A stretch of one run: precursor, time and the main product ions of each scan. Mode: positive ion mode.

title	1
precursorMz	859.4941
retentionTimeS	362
437.1877; 999
184.0738; 301
438.1948; 254
129.1033; 102
551.3662; 77
102.0581; 64
701.4148; 62
237.0678; 57
326.9526; 54
239.0970; 53
281.1292; 53
628.0386; 53
$$$$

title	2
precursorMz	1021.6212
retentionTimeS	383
520.3355; 999
542.3118; 232
521.3375; 218
544.3281; 140
545.3298; 102
104.1124; 101
522.3395; 70
185.0903; 63
184.0722; 54
391.1704; 53
1002.5523; 50
808.9409; 49
263.1747; 48
290.1789; 46
566.3474; 46
590.3146; 46
$$$$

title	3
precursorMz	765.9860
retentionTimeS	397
518.3179; 999
519.3212; 309
184.0729; 229
104.1068; 203
459.2485; 104
764.4420; 56
745.4288; 53
129.1023; 47
520.3218; 42
$$$$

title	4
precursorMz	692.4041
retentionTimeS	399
184.0727; 999
185.0734; 104
135.0029; 102
518.3256; 66
415.1751; 58
91.0506; 54
448.7875; 49
650.4033; 49
385.0417; 48
333.1815; 47
459.2634; 46
348.9113; 44
$$$$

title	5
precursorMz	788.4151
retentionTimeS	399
184.0731; 999
544.3442; 131
518.3213; 118
391.2417; 98
435.3039; 88
459.2394; 87
185.0769; 85
654.3510; 64
175.0342; 51
104.1140; 47
247.0489; 47
519.3040; 47
786.3626; 46
273.0019; 44
332.1490; 44
304.0878; 42
$$$$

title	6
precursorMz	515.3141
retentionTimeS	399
459.2459; 999
104.1081; 554
146.9799; 93
460.2517; 89
313.2718; 48
415.2170; 27
209.0772; 25
348.9923; 22
211.0940; 22
$$$$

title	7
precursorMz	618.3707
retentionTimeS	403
184.0723; 999
540.0020; 247
477.9802; 175
331.9552; 162
478.0058; 137
413.9741; 103
286.9864; 81
558.0175; 74
462.2695; 71
370.9734; 68
499.2422; 66
435.3174; 62
377.1984; 59
529.2203; 59
301.0048; 55
377.2500; 55
135.1060; 54
236.9644; 54
508.8435; 53
$$$$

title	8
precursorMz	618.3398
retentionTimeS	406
184.0739; 999
435.2674; 390
559.2537; 223
185.0787; 148
558.0181; 143
313.2704; 128
540.0170; 107
538.2944; 81
477.9813; 74
189.0877; 70
135.0048; 69
560.2773; 69
513.2016; 66
539.9614; 66
541.8124; 65
181.0820; 64
395.9554; 64
175.9545; 62
504.2697; 61
168.1156; 58
146.9855; 57
$$$$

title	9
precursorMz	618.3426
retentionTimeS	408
184.0722; 999
435.2690; 268
146.9818; 232
540.0009; 230
559.2637; 210
436.2787; 188
441.2314; 149
435.2391; 119
125.0041; 113
455.9912; 107
303.0243; 97
558.0112; 92
149.0990; 83
437.2855; 77
543.2642; 73
185.0829; 72
193.0799; 70
208.9478; 70
190.0646; 69
350.2295; 69
107.0882; 68
437.1866; 66
486.2422; 66
419.2508; 65
197.1249; 63
332.0241; 62
361.2692; 61
616.4075; 61
$$$$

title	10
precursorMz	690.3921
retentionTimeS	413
184.0713; 999
507.3284; 648
631.3209; 574
508.3357; 201
690.3917; 189
632.3286; 161
185.0806; 151
633.3311; 81
375.0697; 80
215.0710; 57
175.1449; 56
279.1102; 56
313.2799; 55
490.3217; 55
223.0988; 54
195.0631; 53
557.0684; 51
634.3257; 51
$$$$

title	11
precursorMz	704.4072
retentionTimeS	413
184.0727; 999
645.3333; 208
704.4148; 156
521.3438; 133
644.0286; 118
646.3431; 90
155.0765; 89
185.0774; 70
521.2952; 59
209.0690; 56
522.3725; 53
86.0976; 52
647.3412; 47
137.0972; 45
135.9972; 45
374.0996; 43
522.3372; 43
339.0501; 41
590.3021; 41
256.8946; 41
393.2515; 40
123.0287; 39
193.1132; 39
287.1734; 39
496.3000; 39
525.3261; 38
511.1608; 37
175.0988; 37
$$$$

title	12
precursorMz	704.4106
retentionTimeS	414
184.0719; 999
521.3437; 609
645.3331; 346
646.3412; 157
704.4084; 150
647.3395; 76
313.2780; 63
354.1699; 62
185.0734; 55
522.3672; 55
135.0003; 55
371.2035; 55
176.0639; 54
104.1087; 51
153.0513; 50
162.0535; 49
415.2132; 48
620.3619; 47
98.9841; 47
197.0768; 46
644.0117; 46
269.1388; 42
520.2036; 41
553.9142; 41
$$$$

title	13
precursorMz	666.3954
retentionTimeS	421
184.0720; 999
622.0206; 227
623.0319; 160
475.3506; 156
461.2605; 107
476.3474; 97
135.0037; 92
185.0794; 85
314.2709; 83
478.3266; 71
443.2604; 68
172.9476; 61
372.2514; 61
151.0743; 59
157.1011; 58
181.1212; 56
534.1120; 55
211.0401; 54
239.2186; 54
317.1691; 52
104.1039; 49
222.0970; 49
392.1974; 49
537.3231; 49
551.3331; 48
558.2823; 48
207.1078; 47
$$$$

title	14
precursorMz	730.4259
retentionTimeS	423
184.0724; 999
547.3632; 193
671.3501; 110
185.0716; 90
672.3467; 76
135.0002; 62
293.1698; 60
155.0101; 57
177.1745; 51
187.1315; 50
104.1059; 49
208.9353; 49
314.2744; 49
496.1937; 49
468.3447; 47
680.1821; 44
367.8618; 43
$$$$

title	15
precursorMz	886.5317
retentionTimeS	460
184.0724; 999
886.5338; 137
283.0157; 134
305.9753; 86
884.5029; 73
568.7561; 63
266.1046; 62
868.5258; 61
186.0733; 60
253.1434; 60
721.4758; 60
769.7353; 58
627.5357; 57
753.5710; 55
598.3810; 52
$$$$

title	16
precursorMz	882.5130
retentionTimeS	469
184.0743; 999
185.0772; 193
135.0042; 161
359.0181; 138
184.0453; 72
283.0183; 71
603.4774; 68
767.3644; 68
269.1430; 67
670.7789; 67
697.4431; 66
86.0986; 64
141.0748; 62
882.5040; 61
370.9334; 59
104.1080; 56
124.9996; 56
498.1610; 55
625.5421; 55
$$$$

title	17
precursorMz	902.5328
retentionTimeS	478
184.0723; 999
902.5342; 134
135.0073; 124
723.5448; 71
224.0919; 64
712.4272; 62
621.0764; 60
327.7785; 59
205.2454; 56
264.9740; 56
469.2368; 56
628.5563; 56
823.5345; 56
191.1272; 55
$$$$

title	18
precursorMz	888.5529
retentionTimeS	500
184.0718; 999
627.5399; 132
147.1011; 120
833.4557; 101
341.3020; 93
252.1432; 76
217.1867; 75
284.0022; 70
445.2026; 70
260.1663; 69
162.1267; 66
133.0868; 64
529.2042; 60
831.4255; 60
205.0786; 59
160.1105; 57
195.1069; 57
226.0246; 56
886.5355; 55
852.5238; 53
$$$$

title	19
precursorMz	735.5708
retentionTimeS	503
379.2792; 999
184.0724; 783
380.2839; 169
185.0782; 107
379.2257; 65
124.9990; 60
381.2884; 43
147.1037; 26
283.0145; 25
305.0896; 23
327.1717; 22
381.1387; 21
$$$$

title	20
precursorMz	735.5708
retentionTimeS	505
379.2794; 999
184.0725; 515
380.2821; 232
381.2822; 35
185.0648; 25
$$$$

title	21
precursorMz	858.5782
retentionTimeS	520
184.0720; 999
856.5663; 156
133.0840; 95
599.5043; 78
801.4796; 66
191.1244; 64
208.0001; 64
177.1104; 62
185.0778; 56
133.1070; 55
98.9840; 51
186.0729; 48
283.0146; 48
135.0001; 48
143.1072; 47
180.0551; 46
439.3313; 46
89.0625; 46
769.4612; 43
146.9883; 42
354.8530; 42
315.0089; 40
641.0386; 40
115.1175; 38
147.1014; 38
239.2287; 38
313.1049; 36
103.0728; 36
$$$$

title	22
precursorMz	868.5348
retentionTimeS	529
184.0729; 999
86.0961; 182
185.0761; 132
133.0847; 100
147.0994; 58
189.1458; 58
191.1316; 54
866.5883; 53
169.1023; 43
351.1926; 43
87.0484; 39
625.4568; 38
682.5469; 38
187.1101; 36
123.0426; 36
508.8312; 35
543.3499; 35
515.2454; 35
651.5168; 34
726.4668; 34
355.2461; 34
626.4517; 34
764.4924; 34
$$$$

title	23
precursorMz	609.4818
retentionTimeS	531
327.2266; 999
328.2294; 214
184.0735; 192
329.2250; 64
237.1055; 58
440.2328; 58
211.0640; 54
180.9221; 52
169.0450; 49
194.0873; 46
278.1457; 46
235.1270; 45
341.2929; 44
326.1580; 42
177.0918; 41
181.1087; 41
146.1197; 40
283.2629; 40
333.1888; 39
$$$$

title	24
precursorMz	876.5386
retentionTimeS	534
184.0720; 999
186.0772; 113
817.4833; 111
147.1017; 95
177.1108; 95
222.1396; 93
186.1191; 89
507.2177; 82
876.5339; 81
133.0811; 73
185.0817; 71
431.2628; 71
695.4951; 70
594.3782; 65
812.5377; 65
808.4912; 64
287.0909; 61
189.1535; 60
198.1171; 59
317.0268; 57
511.2822; 56
760.4258; 56
626.5944; 55
104.1096; 54
161.1219; 54
420.2357; 54
129.0900; 52
251.1248; 52
$$$$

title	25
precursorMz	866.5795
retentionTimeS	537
184.0743; 999
133.0851; 145
185.0768; 143
147.0992; 130
103.0769; 100
613.4660; 85
121.0635; 75
807.5136; 75
86.0856; 70
806.5065; 70
191.1285; 69
313.2782; 67
86.0987; 66
117.0970; 63
189.1584; 63
177.1106; 62
149.0854; 61
135.0060; 56
386.1940; 56
535.3137; 55
694.3663; 55
665.3224; 54
475.1587; 51
846.5702; 51
227.1242; 50
750.5720; 50
535.4201; 50
187.1249; 49
$$$$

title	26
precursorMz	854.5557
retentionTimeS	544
184.0731; 999
185.0759; 128
191.1301; 103
133.0887; 100
854.5621; 91
177.1129; 75
103.0767; 72
161.1147; 46
145.1186; 45
226.9528; 44
210.0860; 43
187.1359; 41
399.2024; 41
852.5364; 39
652.5882; 37
431.2749; 35
117.0947; 35
288.9974; 35
315.1224; 35
101.0420; 34
185.1198; 33
177.0570; 33
409.2915; 32
312.9904; 31
496.3432; 31
166.1103; 31
373.2223; 31
650.8481; 30
$$$$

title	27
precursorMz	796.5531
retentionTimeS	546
184.0722; 999
89.0602; 108
613.4747; 106
133.0859; 99
117.0931; 78
185.0760; 60
134.9999; 54
796.5576; 51
737.4794; 43
159.1389; 42
151.0817; 41
177.1106; 39
191.0002; 32
184.0342; 32
137.0541; 32
550.3269; 31
155.0738; 31
183.0961; 30
191.1262; 29
181.0750; 29
219.1545; 28
738.4529; 28
611.4096; 27
99.0413; 26
134.0199; 26
158.0917; 26
247.2453; 25
260.0613; 25
$$$$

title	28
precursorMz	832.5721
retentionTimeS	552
184.0726; 999
185.0754; 124
651.5330; 102
776.5866; 94
191.1243; 81
649.5212; 80
777.5895; 55
178.1102; 54
297.1757; 54
239.1443; 53
207.9985; 50
205.1417; 47
832.5619; 41
137.0521; 41
330.2704; 40
830.5428; 40
495.2579; 39
652.5200; 39
652.5770; 39
717.7682; 38
132.9928; 38
605.3837; 38
133.0883; 37
200.9481; 37
91.0583; 37
653.5940; 37
147.1035; 36
490.9215; 35
$$$$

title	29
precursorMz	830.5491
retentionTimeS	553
184.0713; 999
177.1107; 129
133.0842; 117
147.1014; 109
191.1260; 78
235.1507; 72
113.0586; 66
219.1661; 65
199.0959; 61
189.1495; 58
270.9781; 55
213.1110; 53
422.9504; 51
324.2337; 50
185.0711; 49
86.1000; 46
85.0205; 42
203.1009; 42
103.0758; 41
330.9828; 40
89.0554; 39
773.4957; 39
159.1380; 38
134.0878; 38
205.1443; 38
279.2054; 38
583.8826; 38
685.4400; 37
$$$$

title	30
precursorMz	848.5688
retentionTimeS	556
184.0729; 999
133.0857; 159
191.1278; 148
177.1128; 102
205.1403; 96
175.0933; 79
711.5353; 76
243.1173; 72
782.5680; 70
273.1099; 65
146.9885; 64
293.1855; 64
374.2107; 64
174.9519; 63
315.0027; 62
586.9355; 59
129.0898; 58
267.1725; 58
354.9350; 58
303.1813; 57
181.1014; 55
421.2373; 55
147.0821; 54
712.4782; 54
828.6337; 54
161.1134; 54
200.9547; 53
115.0779; 52
$$$$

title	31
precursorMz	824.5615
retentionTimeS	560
184.0724; 999
177.1103; 138
147.1063; 126
87.0422; 117
133.0889; 108
186.0733; 76
127.0794; 66
244.9773; 66
185.0771; 65
315.0186; 65
135.0124; 62
145.1196; 60
104.1098; 59
252.2016; 53
442.3010; 53
310.8338; 51
489.3066; 51
411.2662; 48
181.0796; 48
347.2003; 48
277.1740; 46
768.4889; 46
200.9555; 45
286.9495; 44
339.1289; 43
191.1209; 42
340.1784; 42
122.0669; 42
$$$$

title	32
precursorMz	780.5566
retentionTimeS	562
184.0739; 999
133.0878; 183
103.0769; 175
147.1012; 104
599.4966; 97
191.1325; 89
177.1087; 71
135.0051; 66
146.9827; 62
176.0690; 57
417.2370; 49
205.1455; 48
145.0887; 45
177.0863; 44
359.2096; 44
437.2331; 44
252.8734; 43
101.0605; 43
185.0712; 43
499.1465; 43
579.3154; 41
132.1131; 41
209.0688; 41
231.1442; 40
620.3895; 40
197.0854; 40
251.0868; 40
723.4911; 40
$$$$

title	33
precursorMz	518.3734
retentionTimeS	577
361.1911; 999
305.1256; 343
417.2514; 307
135.0003; 201
306.1266; 116
362.2008; 110
136.0063; 94
473.3130; 79
251.1272; 64
149.1372; 62
361.1318; 62
145.0240; 58
107.0831; 57
305.2117; 56
113.0638; 55
181.0757; 54
132.9696; 53
149.0190; 51
$$$$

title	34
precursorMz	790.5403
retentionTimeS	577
184.0720; 999
185.0763; 120
649.5126; 111
89.0606; 68
186.0764; 60
650.5142; 60
133.0823; 55
315.0011; 41
147.1030; 38
205.1479; 34
399.2069; 30
145.1216; 27
135.0038; 25
577.3525; 25
253.1792; 22
401.2133; 21
184.1371; 20
340.2932; 20
$$$$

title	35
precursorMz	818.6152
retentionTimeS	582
481.2794; 999
184.0711; 656
482.2857; 317
185.0768; 94
177.1094; 85
133.0858; 57
191.1243; 49
103.0761; 46
483.2836; 46
235.1522; 35
89.0581; 32
360.3253; 29
362.3376; 29
816.6122; 27
184.0193; 27
363.1717; 26
816.5585; 25
361.3290; 25
481.1846; 23
357.1961; 22
387.2549; 22
761.4838; 22
282.2820; 22
417.2316; 22
192.1269; 21
$$$$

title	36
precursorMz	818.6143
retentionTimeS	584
184.0723; 999
481.2823; 599
482.2863; 286
191.1254; 65
89.0621; 63
147.1034; 62
205.1474; 51
185.0736; 45
483.2915; 43
270.9763; 37
221.1410; 36
798.5449; 33
161.1151; 33
235.1581; 33
360.3301; 32
134.0925; 31
173.1134; 30
133.0895; 29
135.0035; 28
139.1198; 28
350.2083; 28
189.1477; 27
156.0861; 27
499.2975; 27
101.0592; 26
236.1604; 24
273.1920; 24
104.1092; 24
$$$$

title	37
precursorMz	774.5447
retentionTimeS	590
184.0751; 999
147.0981; 185
135.0021; 139
191.1305; 117
226.9498; 111
249.1724; 98
189.1429; 94
185.0775; 86
133.0904; 84
177.1152; 79
577.3480; 78
175.0287; 77
365.2617; 75
101.0600; 74
389.2246; 73
157.1238; 72
205.1494; 68
523.2980; 63
449.2826; 62
189.1098; 61
283.1748; 61
125.0213; 60
383.1653; 57
547.3400; 56
253.1659; 55
371.0469; 54
445.2866; 52
210.0848; 50
$$$$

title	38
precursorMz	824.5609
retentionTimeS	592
184.0725; 999
133.0847; 145
147.0976; 122
235.1513; 114
213.1106; 97
185.0787; 69
756.5520; 66
639.3652; 62
140.0586; 59
237.1556; 59
291.2359; 51
217.1803; 49
173.1505; 47
497.2119; 47
362.2309; 47
532.9103; 47
766.4730; 47
281.1290; 46
642.5210; 45
821.5306; 45
101.0605; 45
315.1891; 45
197.1141; 44
205.1424; 44
214.1053; 44
822.5825; 44
191.1291; 42
221.1411; 42
$$$$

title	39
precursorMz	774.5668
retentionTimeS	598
184.0724; 999
177.1107; 299
191.1299; 208
103.0760; 176
133.0842; 166
249.1682; 144
271.1466; 107
135.0010; 100
270.9779; 98
109.0966; 86
318.2001; 84
185.0782; 83
329.1752; 79
467.2306; 79
203.0640; 73
347.1749; 73
89.0618; 69
143.1017; 68
117.0890; 64
213.0865; 64
355.1428; 63
147.0986; 62
151.1432; 61
175.1297; 61
315.1870; 61
311.2524; 60
255.1173; 59
598.7670; 59
$$$$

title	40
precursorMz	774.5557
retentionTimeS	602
184.0712; 999
133.0854; 112
226.9511; 111
89.0599; 85
177.1103; 84
142.9420; 83
147.1014; 82
325.1838; 79
355.0644; 79
271.1438; 77
257.1337; 76
188.1224; 75
200.0971; 73
204.1334; 72
243.0321; 71
771.5349; 70
313.1700; 67
159.1424; 66
365.1940; 66
87.0469; 63
195.0987; 63
229.0511; 62
240.2358; 62
151.0919; 60
145.1181; 59
214.0868; 59
253.8711; 59
380.2285; 59
$$$$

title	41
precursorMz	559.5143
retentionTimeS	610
559.5144; 999
135.0019; 93
216.9232; 69
177.0574; 50
313.1634; 38
195.0876; 36
97.0656; 35
162.0545; 35
176.0677; 35
287.0354; 33
161.0167; 32
153.0005; 31
279.1647; 31
557.4249; 31
197.0726; 29
261.0105; 28
200.9637; 27
90.9740; 27
162.0162; 26
226.9265; 25
$$$$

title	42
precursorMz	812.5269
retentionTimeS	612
184.0736; 999
672.5088; 206
812.5367; 170
135.0012; 137
133.0856; 131
671.4924; 118
185.0810; 99
164.0051; 91
184.0491; 90
724.4504; 89
146.9822; 88
200.9519; 87
452.2635; 79
270.9726; 78
725.4513; 77
753.4519; 77
257.1348; 75
743.5471; 74
208.8856; 71
198.1551; 69
665.3855; 64
199.0898; 64
769.4778; 63
171.0998; 62
329.1578; 62
629.4777; 62
751.4478; 62
339.2338; 59
$$$$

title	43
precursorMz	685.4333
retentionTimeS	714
685.4313; 999
319.1859; 45
123.0402; 38
179.0627; 37
609.3992; 32
325.1578; 29
496.2798; 27
115.0788; 27
495.2426; 26
338.1537; 24
383.3426; 23
280.1253; 23
277.1472; 22
411.1983; 22
131.0682; 22
135.0009; 22
309.1807; 22
629.5846; 22
191.1742; 21
369.1414; 21
231.0181; 20
195.1292; 20
615.3387; 20
171.0060; 19
175.1106; 19
197.0788; 19
329.1399; 19
350.1224; 19
$$$$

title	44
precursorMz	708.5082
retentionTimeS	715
607.3890; 999
551.3263; 985
663.4467; 762
608.3876; 400
495.2560; 337
664.4563; 314
552.3238; 258
496.2574; 168
665.4686; 117
553.3342; 111
639.4897; 104
158.9621; 101
551.2497; 85
381.1815; 81
439.2012; 71
497.2637; 71
323.2123; 70
367.1683; 70
664.3857; 69
181.0740; 68
375.1516; 66
457.2146; 64
705.3340; 63
207.1072; 62
309.1839; 61
441.2988; 61
165.0941; 57
325.1728; 57
$$$$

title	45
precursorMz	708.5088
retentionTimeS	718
551.3240; 999
607.3862; 950
663.4513; 745
495.2621; 710
608.3898; 492
552.3244; 376
664.4531; 314
496.2623; 203
609.3896; 138
665.4586; 97
553.3303; 79
439.2005; 60
497.2749; 48
666.4661; 34
607.2946; 31
440.1924; 26
708.5087; 25
639.4855; 24
$$$$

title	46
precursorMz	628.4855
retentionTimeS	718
560.4996; 999
561.5002; 420
562.4971; 202
293.1631; 83
193.0854; 58
295.1018; 56
107.0131; 51
197.0845; 48
223.0658; 48
245.0661; 48
149.0551; 47
125.0988; 46
261.0706; 44
263.0885; 44
391.2410; 44
$$$$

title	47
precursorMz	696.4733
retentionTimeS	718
560.4973; 999
561.4982; 365
123.0423; 166
137.0516; 80
237.1121; 76
215.1080; 76
543.3846; 58
177.0487; 57
562.5013; 56
275.1735; 55
193.0773; 54
292.9679; 53
357.1526; 52
175.0356; 51
313.1799; 51
181.0773; 50
369.3148; 49
311.0011; 48
693.4290; 47
231.1345; 47
314.9901; 47
251.0907; 46
560.3912; 46
$$$$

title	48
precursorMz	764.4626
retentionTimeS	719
158.9621; 999
226.9521; 378
101.0738; 225
560.5060; 141
90.9771; 106
184.0762; 92
100.1121; 79
323.1511; 74
561.5013; 68
664.3102; 68
244.0558; 61
294.1352; 61
95.0835; 60
227.1255; 57
261.0664; 54
123.0392; 53
265.1187; 52
270.9698; 52
332.2056; 52
481.2449; 52
627.3135; 52
$$$$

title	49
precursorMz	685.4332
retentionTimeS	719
685.4304; 999
553.3312; 5
$$$$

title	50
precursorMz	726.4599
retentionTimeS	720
685.4310; 999
686.4352; 481
687.4381; 121
$$$$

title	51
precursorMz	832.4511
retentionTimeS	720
226.9508; 999
158.9616; 326
173.0777; 231
167.1339; 72
193.0787; 63
235.1333; 63
766.5459; 58
175.0021; 54
131.1053; 54
411.2340; 54
699.5103; 54
293.1840; 52
170.1514; 50
201.0482; 50
355.1694; 50
156.9809; 49
293.1212; 49
129.0900; 47
162.9936; 46
776.4785; 46
$$$$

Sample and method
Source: Mus musculus
Mass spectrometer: maXis 4G
Extract: methanol-water (7:3)
Material: gallbladder
Treatment: glycocholic acid gavage
Data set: Bile acids gavage experiment
Tags: bile acids, mice
